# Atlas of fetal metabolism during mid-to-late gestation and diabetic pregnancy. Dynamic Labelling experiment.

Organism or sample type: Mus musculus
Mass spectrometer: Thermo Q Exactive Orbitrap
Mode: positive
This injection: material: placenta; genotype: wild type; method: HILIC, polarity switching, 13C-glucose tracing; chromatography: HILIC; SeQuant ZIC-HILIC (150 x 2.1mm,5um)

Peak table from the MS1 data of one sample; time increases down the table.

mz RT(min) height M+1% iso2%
225.090 11.93 1.3e4 - -
469.014 11.93 9.9e3 - -
85.065 11.93 9.3e3 - -
173.109 11.93 9.2e3 - -
351.045 11.93 9.0e3 - -
354.035 11.93 7.5e3 - -
124.112 11.93 7.1e3 - -
212.061 11.93 6.7e3 - -
212.127 11.93 6.5e3 - -
212.117 11.93 6.2e3 - -
118.089 11.93 5.8e3 - -
157.086 11.93 5.6e3 - -
227.102 11.93 4.3e3 - -
174.123 11.98 4.5e4 - -
363.046 11.98 2.5e4 - -
385.028 11.98 1.8e4 - -
714.723 11.98 9.7e3 - -
285.069 11.98 9.6e3 - -
347.074 11.98 6.9e3 - -
267.058 11.98 5.0e3 - -
124.076 11.98 4.5e3 - -
113.096 11.98 4.1e3 - -
231.069 12.04 5.3e4 - -
297.040 12.04 1.2e4 - -
247.042 12.04 7.6e3 - -
502.997 12.04 7.6e3 - -
481.015 12.04 6.9e3 - -
88.076 12.10 8.7e4 - -
112.108 12.10 1.3e4 - -
158.092 12.15 9.0e4 - -
120.102 12.15 8.0e4 - -
337.032 12.15 6.5e3 - -
261.121 12.15 4.4e3 - -
180.904 12.21 7.9e3 - -
621.567 12.21 7.6e3 - -
404.858 12.21 4.5e3 - -
70.065 12.26 3.3e4 - -
308.217 12.26 1.1e4 - -
73.063 12.26 6.9e3 - -
217.081 12.26 4.5e3 - -
